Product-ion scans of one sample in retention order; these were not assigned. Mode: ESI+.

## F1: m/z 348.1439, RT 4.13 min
peak_mz=105.034 int=8;
peak_mz=109.101 int=3;
peak_mz=121.028 int=18;
peak_mz=149.060 int=82;
peak_mz=155.106 int=3;
peak_mz=165.054 int=100;
peak_mz=173.117 int=5;
peak_mz=295.226 int=2

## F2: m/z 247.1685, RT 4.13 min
peak_mz=105.070 int=15;
peak_mz=109.101 int=9;
peak_mz=119.086 int=13;
peak_mz=121.029 int=10;
peak_mz=124.087 int=24;
peak_mz=131.085 int=90;
peak_mz=133.101 int=11;
peak_mz=135.044 int=7;
peak_mz=145.101 int=15;
peak_mz=149.060 int=13;
peak_mz=159.080 int=45;
peak_mz=163.075 int=17;
peak_mz=177.091 int=8;
peak_mz=187.148 int=22;
peak_mz=191.106 int=100;
peak_mz=201.164 int=9;
peak_mz=215.143 int=14;
peak_mz=247.168 int=29

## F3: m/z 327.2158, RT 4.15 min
peak_mz=107.086 int=29;
peak_mz=109.101 int=33;
peak_mz=111.081 int=29;
peak_mz=119.086 int=28;
peak_mz=121.101 int=34;
peak_mz=125.096 int=37;
peak_mz=133.102 int=23;
peak_mz=137.096 int=30;
peak_mz=147.117 int=24;
peak_mz=149.060 int=47;
peak_mz=149.096 int=22;
peak_mz=163.111 int=26;
peak_mz=165.090 int=26;
peak_mz=193.122 int=26;
peak_mz=245.190 int=29;
peak_mz=263.200 int=61;
peak_mz=273.184 int=45;
peak_mz=291.195 int=100

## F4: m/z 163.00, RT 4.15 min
peak_mz=105.034 int=14;
peak_mz=116.966 int=26;
peak_mz=139.982 int=100

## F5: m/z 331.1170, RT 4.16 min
peak_mz=105.034 int=12;
peak_mz=109.101 int=1;
peak_mz=121.028 int=34;
peak_mz=121.101 int=1;
peak_mz=149.060 int=78;
peak_mz=165.054 int=100

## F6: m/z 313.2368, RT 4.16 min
peak_mz=107.086 int=25;
peak_mz=109.101 int=34;
peak_mz=119.086 int=18;
peak_mz=121.101 int=25;
peak_mz=125.096 int=27;
peak_mz=127.112 int=23;
peak_mz=133.101 int=27;
peak_mz=135.117 int=33;
peak_mz=141.127 int=100;
peak_mz=151.112 int=27;
peak_mz=153.127 int=20;
peak_mz=161.132 int=23;
peak_mz=163.112 int=29;
peak_mz=169.122 int=44;
peak_mz=179.143 int=18;
peak_mz=259.205 int=18;
peak_mz=277.216 int=99;
peak_mz=295.226 int=76

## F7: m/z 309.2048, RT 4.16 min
peak_mz=105.070 int=13;
peak_mz=107.086 int=17;
peak_mz=109.101 int=13;
peak_mz=119.085 int=21;
peak_mz=121.101 int=12;
peak_mz=123.080 int=16;
peak_mz=125.096 int=19;
peak_mz=133.101 int=11;
peak_mz=135.080 int=12;
peak_mz=145.101 int=13;
peak_mz=147.080 int=13;
peak_mz=151.111 int=12;
peak_mz=165.091 int=17;
peak_mz=193.122 int=60;
peak_mz=245.189 int=14;
peak_mz=273.185 int=28;
peak_mz=291.195 int=52;
peak_mz=309.203 int=100

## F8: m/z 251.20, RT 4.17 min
peak_mz=105.070 int=34;
peak_mz=107.086 int=65;
peak_mz=109.101 int=100;
peak_mz=119.086 int=45;
peak_mz=121.101 int=81;
peak_mz=123.080 int=36;
peak_mz=123.117 int=39;
peak_mz=133.101 int=70;
peak_mz=135.117 int=82;
peak_mz=145.101 int=43;
peak_mz=147.116 int=67;
peak_mz=149.132 int=37;
peak_mz=161.133 int=38;
peak_mz=193.158 int=40;
peak_mz=215.179 int=55;
peak_mz=233.153 int=37;
peak_mz=233.189 int=57;
peak_mz=251.201 int=95

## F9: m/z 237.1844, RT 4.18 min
peak_mz=105.070 int=12;
peak_mz=107.086 int=19;
peak_mz=109.065 int=23;
peak_mz=109.101 int=18;
peak_mz=119.086 int=7;
peak_mz=121.101 int=11;
peak_mz=123.117 int=15;
peak_mz=125.096 int=11;
peak_mz=127.112 int=73;
peak_mz=133.101 int=44;
peak_mz=139.112 int=6;
peak_mz=143.107 int=12;
peak_mz=145.101 int=24;
peak_mz=151.112 int=100;
peak_mz=155.106 int=22;
peak_mz=159.117 int=9;
peak_mz=201.163 int=8;
peak_mz=237.184 int=8

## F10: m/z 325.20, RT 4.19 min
peak_mz=105.070 int=41;
peak_mz=107.086 int=61;
peak_mz=109.065 int=47;
peak_mz=109.101 int=65;
peak_mz=121.101 int=55;
peak_mz=123.080 int=63;
peak_mz=125.096 int=66;
peak_mz=137.096 int=60;
peak_mz=145.101 int=41;
peak_mz=153.091 int=41;
peak_mz=163.111 int=50;
peak_mz=191.106 int=41;
peak_mz=209.117 int=58;
peak_mz=261.185 int=63;
peak_mz=271.169 int=49;
peak_mz=289.179 int=95;
peak_mz=307.190 int=69;
peak_mz=325.198 int=100

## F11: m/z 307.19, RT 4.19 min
peak_mz=107.086 int=17;
peak_mz=109.065 int=15;
peak_mz=109.101 int=14;
peak_mz=119.085 int=17;
peak_mz=123.080 int=18;
peak_mz=135.080 int=19;
peak_mz=137.096 int=14;
peak_mz=145.101 int=13;
peak_mz=149.096 int=14;
peak_mz=151.111 int=13;
peak_mz=163.112 int=15;
peak_mz=173.096 int=15;
peak_mz=191.107 int=24;
peak_mz=205.122 int=22;
peak_mz=261.184 int=17;
peak_mz=271.168 int=18;
peak_mz=289.179 int=83;
peak_mz=307.188 int=100

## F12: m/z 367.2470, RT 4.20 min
peak_mz=105.070 int=18;
peak_mz=107.049 int=22;
peak_mz=107.086 int=29;
peak_mz=109.101 int=16;
peak_mz=119.086 int=21;
peak_mz=125.096 int=26;
peak_mz=133.101 int=25;
peak_mz=137.096 int=18;
peak_mz=147.116 int=21;
peak_mz=149.096 int=39;
peak_mz=151.111 int=22;
peak_mz=159.117 int=20;
peak_mz=161.096 int=21;
peak_mz=163.112 int=25;
peak_mz=177.127 int=37;
peak_mz=191.143 int=18;
peak_mz=257.189 int=18;
peak_mz=275.200 int=100

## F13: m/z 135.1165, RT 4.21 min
peak_mz=105.070 int=8;
peak_mz=107.049 int=8;
peak_mz=107.086 int=100;
peak_mz=109.065 int=2;
peak_mz=117.070 int=3;
peak_mz=119.085 int=10;
peak_mz=121.050 int=1;
peak_mz=135.117 int=69

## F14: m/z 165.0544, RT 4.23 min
peak_mz=105.070 int=1;
peak_mz=107.085 int=1;
peak_mz=109.101 int=1;
peak_mz=111.044 int=2;
peak_mz=116.966 int=1;
peak_mz=118.963 int=2;
peak_mz=119.086 int=2;
peak_mz=121.028 int=49;
peak_mz=123.080 int=1;
peak_mz=139.982 int=1;
peak_mz=141.978 int=16;
peak_mz=147.117 int=1;
peak_mz=165.054 int=100

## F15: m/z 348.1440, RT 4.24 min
peak_mz=105.034 int=11;
peak_mz=109.101 int=1;
peak_mz=121.028 int=9;
peak_mz=125.096 int=2;
peak_mz=137.023 int=1;
peak_mz=149.060 int=97;
peak_mz=150.063 int=2;
peak_mz=155.106 int=2;
peak_mz=165.054 int=100;
peak_mz=173.117 int=2;
peak_mz=181.050 int=2;
peak_mz=182.053 int=1;
peak_mz=189.112 int=2

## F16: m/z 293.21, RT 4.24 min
peak_mz=105.070 int=23;
peak_mz=107.086 int=35;
peak_mz=109.101 int=23;
peak_mz=119.085 int=24;
peak_mz=121.101 int=21;
peak_mz=123.080 int=25;
peak_mz=125.096 int=20;
peak_mz=133.101 int=25;
peak_mz=137.096 int=21;
peak_mz=145.101 int=21;
peak_mz=149.096 int=38;
peak_mz=151.112 int=55;
peak_mz=159.117 int=24;
peak_mz=163.112 int=33;
peak_mz=177.127 int=30;
peak_mz=257.189 int=32;
peak_mz=275.200 int=99;
peak_mz=293.210 int=100

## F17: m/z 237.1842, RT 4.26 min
peak_mz=105.070 int=16;
peak_mz=107.086 int=22;
peak_mz=109.065 int=24;
peak_mz=109.101 int=19;
peak_mz=119.086 int=8;
peak_mz=121.101 int=13;
peak_mz=123.117 int=12;
peak_mz=125.096 int=12;
peak_mz=127.112 int=70;
peak_mz=133.101 int=40;
peak_mz=143.106 int=9;
peak_mz=145.101 int=20;
peak_mz=147.116 int=7;
peak_mz=151.111 int=100;
peak_mz=155.107 int=15;
peak_mz=159.117 int=9;
peak_mz=201.164 int=9;
peak_mz=237.184 int=9

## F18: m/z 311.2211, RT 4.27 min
peak_mz=107.086 int=34;
peak_mz=109.101 int=26;
peak_mz=121.101 int=29;
peak_mz=125.096 int=38;
peak_mz=131.085 int=18;
peak_mz=133.101 int=25;
peak_mz=135.117 int=18;
peak_mz=145.101 int=18;
peak_mz=147.117 int=19;
peak_mz=149.096 int=26;
peak_mz=159.117 int=18;
peak_mz=163.111 int=21;
peak_mz=167.106 int=17;
peak_mz=219.053 int=24;
peak_mz=247.205 int=17;
peak_mz=275.200 int=100;
peak_mz=293.210 int=71;
peak_mz=311.220 int=29

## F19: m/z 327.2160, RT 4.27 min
peak_mz=107.086 int=33;
peak_mz=109.101 int=41;
peak_mz=119.085 int=25;
peak_mz=121.101 int=37;
peak_mz=123.080 int=33;
peak_mz=125.096 int=38;
peak_mz=133.101 int=24;
peak_mz=137.096 int=23;
peak_mz=139.112 int=22;
peak_mz=141.091 int=25;
peak_mz=149.096 int=21;
peak_mz=151.112 int=27;
peak_mz=155.106 int=26;
peak_mz=193.122 int=30;
peak_mz=245.191 int=36;
peak_mz=263.200 int=47;
peak_mz=273.184 int=44;
peak_mz=291.195 int=100

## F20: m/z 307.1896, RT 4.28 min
peak_mz=105.070 int=8;
peak_mz=107.086 int=16;
peak_mz=109.101 int=18;
peak_mz=123.081 int=15;
peak_mz=125.096 int=14;
peak_mz=135.081 int=15;
peak_mz=145.101 int=8;
peak_mz=163.075 int=41;
peak_mz=165.091 int=12;
peak_mz=171.101 int=10;
peak_mz=191.106 int=55;
peak_mz=205.122 int=100;
peak_mz=207.101 int=12;
peak_mz=243.174 int=19;
peak_mz=261.184 int=25;
peak_mz=271.169 int=15;
peak_mz=289.179 int=64;
peak_mz=307.188 int=50

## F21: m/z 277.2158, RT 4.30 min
peak_mz=105.070 int=26;
peak_mz=107.086 int=57;
peak_mz=109.101 int=29;
peak_mz=119.086 int=25;
peak_mz=121.101 int=73;
peak_mz=125.096 int=27;
peak_mz=133.101 int=31;
peak_mz=135.117 int=62;
peak_mz=137.060 int=52;
peak_mz=145.101 int=19;
peak_mz=147.117 int=31;
peak_mz=149.132 int=58;
peak_mz=159.117 int=16;
peak_mz=161.132 int=26;
peak_mz=177.164 int=16;
peak_mz=235.169 int=55;
peak_mz=259.205 int=24;
peak_mz=277.215 int=100

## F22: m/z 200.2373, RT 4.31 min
peak_mz=117.877 int=2;
peak_mz=122.104 int=2;
peak_mz=128.950 int=18;
peak_mz=135.945 int=3;
peak_mz=146.962 int=6;
peak_mz=153.956 int=3;
peak_mz=158.961 int=3;
peak_mz=169.195 int=2;
peak_mz=172.105 int=2;
peak_mz=176.981 int=2;
peak_mz=182.153 int=14;
peak_mz=194.943 int=19;
peak_mz=200.237 int=100

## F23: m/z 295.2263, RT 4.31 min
peak_mz=107.086 int=70;
peak_mz=109.101 int=54;
peak_mz=111.081 int=44;
peak_mz=119.086 int=31;
peak_mz=121.101 int=95;
peak_mz=123.080 int=37;
peak_mz=125.096 int=45;
peak_mz=133.101 int=37;
peak_mz=135.117 int=57;
peak_mz=137.096 int=32;
peak_mz=139.112 int=24;
peak_mz=147.117 int=31;
peak_mz=149.132 int=48;
peak_mz=151.112 int=40;
peak_mz=161.132 int=27;
peak_mz=177.164 int=63;
peak_mz=277.215 int=100;
peak_mz=295.226 int=38

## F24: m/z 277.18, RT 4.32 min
peak_mz=105.070 int=15;
peak_mz=107.086 int=50;
peak_mz=109.101 int=20;
peak_mz=119.086 int=20;
peak_mz=121.101 int=67;
peak_mz=123.080 int=20;
peak_mz=125.096 int=34;
peak_mz=133.101 int=25;
peak_mz=135.117 int=46;
peak_mz=145.101 int=13;
peak_mz=147.117 int=20;
peak_mz=149.132 int=43;
peak_mz=159.117 int=13;
peak_mz=161.132 int=14;
peak_mz=177.163 int=26;
peak_mz=235.169 int=46;
peak_mz=259.205 int=15;
peak_mz=277.178 int=100

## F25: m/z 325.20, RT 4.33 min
peak_mz=107.086 int=38;
peak_mz=109.101 int=33;
peak_mz=119.086 int=31;
peak_mz=123.081 int=56;
peak_mz=125.096 int=41;
peak_mz=135.080 int=33;
peak_mz=137.096 int=37;
peak_mz=149.096 int=30;
peak_mz=151.075 int=40;
peak_mz=151.112 int=31;
peak_mz=153.091 int=33;
peak_mz=165.091 int=41;
peak_mz=191.107 int=83;
peak_mz=209.117 int=46;
peak_mz=261.185 int=42;
peak_mz=271.168 int=29;
peak_mz=289.179 int=100;
peak_mz=307.190 int=53

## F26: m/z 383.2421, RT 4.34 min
peak_mz=107.086 int=34;
peak_mz=109.101 int=33;
peak_mz=119.086 int=26;
peak_mz=121.101 int=25;
peak_mz=123.080 int=31;
peak_mz=125.096 int=33;
peak_mz=133.101 int=24;
peak_mz=135.081 int=12;
peak_mz=147.116 int=21;
peak_mz=149.096 int=21;
peak_mz=151.112 int=23;
peak_mz=163.111 int=23;
peak_mz=193.123 int=38;
peak_mz=207.138 int=19;
peak_mz=291.195 int=42;
peak_mz=347.222 int=21;
peak_mz=365.231 int=29;
peak_mz=383.243 int=100

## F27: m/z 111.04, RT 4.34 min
peak_mz=100.248 int=100

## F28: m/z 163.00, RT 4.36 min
peak_mz=105.034 int=20;
peak_mz=107.086 int=1;
peak_mz=116.966 int=26;
peak_mz=139.982 int=100;
peak_mz=145.065 int=1

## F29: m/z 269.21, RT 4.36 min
peak_mz=107.086 int=50;
peak_mz=109.101 int=44;
peak_mz=113.096 int=53;
peak_mz=121.101 int=100;
peak_mz=123.080 int=20;
peak_mz=123.117 int=29;
peak_mz=125.096 int=19;
peak_mz=127.112 int=16;
peak_mz=133.101 int=18;
peak_mz=135.117 int=64;
peak_mz=149.096 int=18;
peak_mz=149.132 int=31;
peak_mz=159.117 int=22;
peak_mz=165.127 int=41;
peak_mz=205.195 int=49;
peak_mz=215.179 int=26;
peak_mz=233.190 int=35;
peak_mz=251.201 int=23

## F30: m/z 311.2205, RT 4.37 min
peak_mz=107.086 int=47;
peak_mz=109.101 int=57;
peak_mz=119.085 int=30;
peak_mz=121.101 int=39;
peak_mz=125.096 int=55;
peak_mz=127.112 int=74;
peak_mz=133.101 int=31;
peak_mz=135.117 int=27;
peak_mz=139.112 int=29;
peak_mz=149.096 int=33;
peak_mz=155.106 int=57;
peak_mz=163.111 int=50;
peak_mz=165.127 int=36;
peak_mz=209.117 int=95;
peak_mz=237.112 int=68;
peak_mz=275.200 int=98;
peak_mz=293.210 int=100;
peak_mz=311.219 int=43

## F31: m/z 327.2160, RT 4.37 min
peak_mz=107.086 int=28;
peak_mz=109.101 int=36;
peak_mz=111.081 int=43;
peak_mz=119.086 int=27;
peak_mz=121.101 int=35;
peak_mz=125.096 int=29;
peak_mz=133.101 int=29;
peak_mz=137.096 int=52;
peak_mz=147.117 int=22;
peak_mz=153.091 int=22;
peak_mz=155.106 int=25;
peak_mz=179.106 int=23;
peak_mz=193.122 int=33;
peak_mz=227.179 int=22;
peak_mz=245.190 int=55;
peak_mz=263.200 int=61;
peak_mz=273.185 int=69;
peak_mz=291.195 int=100

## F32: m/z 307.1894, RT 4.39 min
peak_mz=105.070 int=12;
peak_mz=107.049 int=14;
peak_mz=107.086 int=24;
peak_mz=109.102 int=19;
peak_mz=117.070 int=13;
peak_mz=119.086 int=15;
peak_mz=125.096 int=29;
peak_mz=135.080 int=28;
peak_mz=145.101 int=12;
peak_mz=159.080 int=46;
peak_mz=163.075 int=17;
peak_mz=191.106 int=12;
peak_mz=233.153 int=17;
peak_mz=243.174 int=15;
peak_mz=261.186 int=12;
peak_mz=271.169 int=36;
peak_mz=289.179 int=97;
peak_mz=307.188 int=100

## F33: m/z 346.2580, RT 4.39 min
peak_mz=107.086 int=15;
peak_mz=109.102 int=20;
peak_mz=119.086 int=10;
peak_mz=121.101 int=13;
peak_mz=125.096 int=18;
peak_mz=127.112 int=12;
peak_mz=133.101 int=13;
peak_mz=135.117 int=11;
peak_mz=139.112 int=19;
peak_mz=149.097 int=10;
peak_mz=151.112 int=10;
peak_mz=155.107 int=28;
peak_mz=163.111 int=13;
peak_mz=189.112 int=12;
peak_mz=265.216 int=9;
peak_mz=275.200 int=25;
peak_mz=293.211 int=100;
peak_mz=311.221 int=21

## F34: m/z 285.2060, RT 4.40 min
peak_mz=105.034 int=31;
peak_mz=107.086 int=15;
peak_mz=109.065 int=9;
peak_mz=109.101 int=15;
peak_mz=111.081 int=7;
peak_mz=119.086 int=6;
peak_mz=121.102 int=11;
peak_mz=123.080 int=12;
peak_mz=125.096 int=9;
peak_mz=133.101 int=12;
peak_mz=137.096 int=9;
peak_mz=141.091 int=13;
peak_mz=147.117 int=7;
peak_mz=149.060 int=100;
peak_mz=155.106 int=6;
peak_mz=163.075 int=42;
peak_mz=249.184 int=71;
peak_mz=267.195 int=63

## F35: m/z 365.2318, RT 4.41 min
peak_mz=107.086 int=28;
peak_mz=109.102 int=26;
peak_mz=119.086 int=21;
peak_mz=121.101 int=19;
peak_mz=125.096 int=15;
peak_mz=131.086 int=15;
peak_mz=133.101 int=15;
peak_mz=137.096 int=45;
peak_mz=147.080 int=15;
peak_mz=163.112 int=39;
peak_mz=165.091 int=27;
peak_mz=179.106 int=24;
peak_mz=189.127 int=15;
peak_mz=207.137 int=45;
peak_mz=245.190 int=15;
peak_mz=273.184 int=15;
peak_mz=291.195 int=57;
peak_mz=365.230 int=100

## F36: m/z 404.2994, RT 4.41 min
peak_mz=107.086 int=25;
peak_mz=109.101 int=71;
peak_mz=119.086 int=13;
peak_mz=121.101 int=20;
peak_mz=125.096 int=21;
peak_mz=133.101 int=15;
peak_mz=135.116 int=17;
peak_mz=149.060 int=11;
peak_mz=149.132 int=39;
peak_mz=155.107 int=23;
peak_mz=159.117 int=19;
peak_mz=173.117 int=41;
peak_mz=177.127 int=12;
peak_mz=195.138 int=13;
peak_mz=227.127 int=14;
peak_mz=229.143 int=100;
peak_mz=269.174 int=51;
peak_mz=277.216 int=30

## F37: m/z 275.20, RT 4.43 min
peak_mz=105.070 int=20;
peak_mz=107.049 int=15;
peak_mz=107.086 int=15;
peak_mz=109.101 int=12;
peak_mz=119.086 int=19;
peak_mz=121.101 int=13;
peak_mz=131.086 int=10;
peak_mz=133.101 int=25;
peak_mz=145.101 int=12;
peak_mz=147.117 int=24;
peak_mz=149.096 int=21;
peak_mz=159.117 int=15;
peak_mz=161.132 int=9;
peak_mz=163.111 int=8;
peak_mz=173.132 int=10;
peak_mz=211.205 int=14;
peak_mz=257.189 int=15;
peak_mz=275.200 int=100

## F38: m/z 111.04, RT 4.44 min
peak_mz=111.044 int=65;
peak_mz=111.081 int=100

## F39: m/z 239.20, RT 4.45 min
peak_mz=105.034 int=27;
peak_mz=105.070 int=13;
peak_mz=107.086 int=15;
peak_mz=109.101 int=55;
peak_mz=111.117 int=12;
peak_mz=119.086 int=20;
peak_mz=121.101 int=19;
peak_mz=123.081 int=27;
peak_mz=123.117 int=23;
peak_mz=133.101 int=19;
peak_mz=137.096 int=12;
peak_mz=137.132 int=13;
peak_mz=147.117 int=24;
peak_mz=163.075 int=20;
peak_mz=203.179 int=32;
peak_mz=211.205 int=100;
peak_mz=221.154 int=12;
peak_mz=221.189 int=15

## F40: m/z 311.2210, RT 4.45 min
peak_mz=107.086 int=31;
peak_mz=109.101 int=68;
peak_mz=119.086 int=31;
peak_mz=121.101 int=41;
peak_mz=125.096 int=28;
peak_mz=127.112 int=33;
peak_mz=133.101 int=46;
peak_mz=135.117 int=30;
peak_mz=137.096 int=35;
peak_mz=139.112 int=55;
peak_mz=151.111 int=41;
peak_mz=155.106 int=58;
peak_mz=159.117 int=29;
peak_mz=163.111 int=28;
peak_mz=257.189 int=29;
peak_mz=275.200 int=100;
peak_mz=293.210 int=97;
peak_mz=311.218 int=32

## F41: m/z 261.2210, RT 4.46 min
peak_mz=107.086 int=10;
peak_mz=109.101 int=12;
peak_mz=121.101 int=18;
peak_mz=133.101 int=10;
peak_mz=135.117 int=17;
peak_mz=145.101 int=11;
peak_mz=147.117 int=16;
peak_mz=149.023 int=15;
peak_mz=149.132 int=11;
peak_mz=151.112 int=9;
peak_mz=159.117 int=11;
peak_mz=161.132 int=14;
peak_mz=163.111 int=40;
peak_mz=173.132 int=10;
peak_mz=175.148 int=13;
peak_mz=177.127 int=12;
peak_mz=243.210 int=42;
peak_mz=261.221 int=100

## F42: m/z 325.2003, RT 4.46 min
peak_mz=107.086 int=58;
peak_mz=109.101 int=53;
peak_mz=121.101 int=52;
peak_mz=125.096 int=69;
peak_mz=133.101 int=34;
peak_mz=135.117 int=38;
peak_mz=137.096 int=42;
peak_mz=145.101 int=40;
peak_mz=151.112 int=40;
peak_mz=163.112 int=45;
peak_mz=179.106 int=35;
peak_mz=191.106 int=57;
peak_mz=193.122 int=100;
peak_mz=261.184 int=69;
peak_mz=279.195 int=42;
peak_mz=289.180 int=74;
peak_mz=307.190 int=41;
peak_mz=325.197 int=44

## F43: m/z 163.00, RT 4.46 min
peak_mz=105.034 int=31;
peak_mz=107.086 int=2;
peak_mz=116.966 int=25;
peak_mz=139.982 int=100;
peak_mz=145.065 int=2

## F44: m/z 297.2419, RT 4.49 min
peak_mz=107.086 int=58;
peak_mz=109.101 int=84;
peak_mz=111.081 int=29;
peak_mz=119.086 int=23;
peak_mz=121.101 int=100;
peak_mz=123.117 int=27;
peak_mz=127.112 int=55;
peak_mz=135.117 int=92;
peak_mz=137.132 int=25;
peak_mz=147.116 int=21;
peak_mz=149.132 int=78;
peak_mz=159.117 int=22;
peak_mz=161.132 int=21;
peak_mz=163.111 int=24;
peak_mz=233.226 int=43;
peak_mz=243.210 int=35;
peak_mz=261.221 int=63;
peak_mz=279.231 int=46

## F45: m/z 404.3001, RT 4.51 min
peak_mz=107.086 int=16;
peak_mz=109.101 int=65;
peak_mz=119.086 int=16;
peak_mz=121.101 int=14;
peak_mz=125.096 int=14;
peak_mz=133.101 int=16;
peak_mz=135.117 int=13;
peak_mz=149.132 int=25;
peak_mz=151.111 int=10;
peak_mz=155.106 int=30;
peak_mz=159.117 int=18;
peak_mz=161.132 int=14;
peak_mz=173.117 int=45;
peak_mz=227.127 int=12;
peak_mz=229.143 int=100;
peak_mz=269.175 int=31;
peak_mz=277.215 int=22;
peak_mz=351.252 int=10

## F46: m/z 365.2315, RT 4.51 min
peak_mz=107.086 int=18;
peak_mz=123.080 int=27;
peak_mz=131.085 int=13;
peak_mz=133.101 int=13;
peak_mz=135.080 int=13;
peak_mz=137.096 int=16;
peak_mz=145.101 int=19;
peak_mz=147.117 int=15;
peak_mz=149.060 int=13;
peak_mz=151.111 int=43;
peak_mz=163.111 int=15;
peak_mz=175.111 int=25;
peak_mz=179.106 int=39;
peak_mz=193.122 int=28;
peak_mz=245.189 int=23;
peak_mz=291.196 int=18;
peak_mz=321.111 int=13;
peak_mz=365.229 int=100

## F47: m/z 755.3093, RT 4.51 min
peak_mz=117.070 int=6;
peak_mz=143.085 int=7;
peak_mz=167.085 int=5;
peak_mz=169.101 int=5;
peak_mz=195.117 int=16;
peak_mz=209.132 int=4;
peak_mz=211.147 int=4;
peak_mz=235.148 int=5;
peak_mz=253.158 int=37;
peak_mz=313.179 int=18;
peak_mz=335.161 int=6;
peak_mz=395.183 int=13;
peak_mz=455.204 int=26;
peak_mz=515.224 int=45;
peak_mz=575.245 int=72;
peak_mz=635.266 int=100;
peak_mz=695.287 int=76;
peak_mz=755.305 int=22

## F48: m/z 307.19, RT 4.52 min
peak_mz=107.086 int=14;
peak_mz=109.101 int=12;
peak_mz=119.085 int=12;
peak_mz=121.101 int=13;
peak_mz=123.080 int=17;
peak_mz=125.096 int=18;
peak_mz=135.081 int=16;
peak_mz=149.096 int=15;
peak_mz=163.111 int=15;
peak_mz=179.106 int=15;
peak_mz=191.106 int=15;
peak_mz=193.086 int=17;
peak_mz=193.122 int=15;
peak_mz=245.069 int=17;
peak_mz=261.184 int=22;
peak_mz=271.169 int=41;
peak_mz=289.179 int=51;
peak_mz=307.188 int=100

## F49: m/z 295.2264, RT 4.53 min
peak_mz=105.070 int=24;
peak_mz=107.086 int=44;
peak_mz=109.101 int=56;
peak_mz=119.086 int=29;
peak_mz=121.101 int=41;
peak_mz=125.096 int=39;
peak_mz=133.101 int=41;
peak_mz=135.117 int=38;
peak_mz=137.096 int=26;
peak_mz=145.101 int=15;
peak_mz=147.117 int=25;
peak_mz=149.132 int=27;
peak_mz=151.112 int=90;
peak_mz=161.132 int=34;
peak_mz=163.111 int=28;
peak_mz=179.143 int=17;
peak_mz=259.205 int=20;
peak_mz=277.216 int=100

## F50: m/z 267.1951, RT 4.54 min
peak_mz=107.086 int=61;
peak_mz=109.065 int=27;
peak_mz=109.102 int=29;
peak_mz=119.085 int=33;
peak_mz=121.101 int=41;
peak_mz=123.081 int=25;
peak_mz=133.101 int=38;
peak_mz=137.096 int=25;
peak_mz=147.117 int=30;
peak_mz=151.111 int=56;
peak_mz=161.096 int=29;
peak_mz=181.122 int=39;
peak_mz=209.059 int=31;
peak_mz=221.189 int=40;
peak_mz=225.185 int=32;
peak_mz=249.148 int=23;
peak_mz=249.185 int=100;
peak_mz=267.194 int=61

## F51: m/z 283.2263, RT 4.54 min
peak_mz=107.086 int=67;
peak_mz=109.065 int=26;
peak_mz=109.101 int=100;
peak_mz=121.101 int=92;
peak_mz=123.080 int=25;
peak_mz=123.117 int=57;
peak_mz=125.096 int=63;
peak_mz=131.085 int=27;
peak_mz=133.101 int=66;
peak_mz=135.117 int=44;
peak_mz=139.112 int=46;
peak_mz=145.101 int=34;
peak_mz=149.096 int=28;
peak_mz=149.132 int=42;
peak_mz=229.194 int=33;
peak_mz=247.205 int=51;
peak_mz=265.180 int=30;
peak_mz=265.216 int=93

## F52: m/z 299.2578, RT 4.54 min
peak_mz=107.086 int=53;
peak_mz=109.101 int=97;
peak_mz=111.117 int=67;
peak_mz=119.085 int=53;
peak_mz=121.101 int=53;
peak_mz=123.117 int=49;
peak_mz=125.096 int=100;
peak_mz=133.101 int=61;
peak_mz=135.117 int=42;
peak_mz=147.116 int=48;
peak_mz=149.132 int=42;
peak_mz=151.112 int=30;
peak_mz=161.132 int=46;
peak_mz=163.148 int=35;
peak_mz=175.148 int=38;
peak_mz=235.169 int=32;
peak_mz=245.226 int=63;
peak_mz=263.236 int=39

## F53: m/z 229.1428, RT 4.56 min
peak_mz=103.039 int=2;
peak_mz=107.086 int=2;
peak_mz=109.101 int=100;
peak_mz=111.081 int=4;
peak_mz=113.060 int=4;
peak_mz=119.086 int=9;
peak_mz=137.096 int=7;
peak_mz=155.106 int=15;
peak_mz=173.117 int=23;
peak_mz=183.174 int=2;
peak_mz=229.143 int=42

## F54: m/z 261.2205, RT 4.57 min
peak_mz=107.086 int=12;
peak_mz=109.101 int=11;
peak_mz=119.086 int=11;
peak_mz=121.101 int=26;
peak_mz=133.101 int=20;
peak_mz=135.117 int=16;
peak_mz=145.101 int=15;
peak_mz=147.116 int=20;
peak_mz=149.023 int=15;
peak_mz=149.096 int=46;
peak_mz=159.116 int=11;
peak_mz=161.132 int=24;
peak_mz=163.112 int=14;
peak_mz=173.132 int=13;
peak_mz=177.127 int=11;
peak_mz=187.148 int=9;
peak_mz=243.210 int=52;
peak_mz=261.221 int=100

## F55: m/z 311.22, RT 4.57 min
peak_mz=107.086 int=49;
peak_mz=109.101 int=61;
peak_mz=119.086 int=27;
peak_mz=121.101 int=41;
peak_mz=123.080 int=29;
peak_mz=125.096 int=39;
peak_mz=133.101 int=39;
peak_mz=135.116 int=27;
peak_mz=147.116 int=26;
peak_mz=149.096 int=31;
peak_mz=151.112 int=32;
peak_mz=155.106 int=32;
peak_mz=163.111 int=34;
peak_mz=177.127 int=27;
peak_mz=223.205 int=28;
peak_mz=257.190 int=24;
peak_mz=275.200 int=100;
peak_mz=293.211 int=99

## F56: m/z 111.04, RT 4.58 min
peak_mz=111.044 int=63;
peak_mz=111.081 int=100;
peak_mz=111.092 int=17;
peak_mz=111.117 int=3

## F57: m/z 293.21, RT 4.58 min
peak_mz=105.070 int=31;
peak_mz=107.086 int=47;
peak_mz=109.101 int=34;
peak_mz=119.086 int=35;
peak_mz=121.101 int=33;
peak_mz=123.080 int=25;
peak_mz=131.085 int=27;
peak_mz=133.101 int=36;
peak_mz=135.117 int=29;
peak_mz=137.096 int=71;
peak_mz=145.101 int=27;
peak_mz=147.117 int=32;
peak_mz=149.096 int=49;
peak_mz=151.111 int=73;
peak_mz=163.111 int=54;
peak_mz=223.132 int=37;
peak_mz=275.200 int=92;
peak_mz=293.210 int=100

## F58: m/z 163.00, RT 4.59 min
peak_mz=105.034 int=48;
peak_mz=107.086 int=1;
peak_mz=116.966 int=27;
peak_mz=139.982 int=100;
peak_mz=145.065 int=1

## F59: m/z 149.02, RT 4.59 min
peak_mz=105.034 int=100;
peak_mz=107.086 int=3;
peak_mz=121.029 int=15;
peak_mz=121.101 int=5;
peak_mz=131.049 int=7;
peak_mz=131.085 int=2;
peak_mz=149.023 int=76

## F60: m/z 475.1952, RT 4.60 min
peak_mz=105.034 int=23;
peak_mz=107.086 int=2;
peak_mz=117.091 int=5;
peak_mz=137.060 int=1;
peak_mz=149.023 int=9;
peak_mz=149.060 int=100;
peak_mz=161.036 int=3;
peak_mz=163.075 int=22;
peak_mz=177.055 int=1;
peak_mz=193.050 int=2;
peak_mz=193.086 int=9;
peak_mz=207.065 int=1;
peak_mz=355.163 int=4;
peak_mz=415.185 int=8;
peak_mz=429.336 int=5

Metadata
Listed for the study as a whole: Homo sapiens, Felis catus
MS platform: qExactive
Method: C18 reversed phase, positive mode, QExactive, data-dependent MS/MS
Extract: 70% methanol swab extract
Data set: Fermentation Festival Samples GNPS
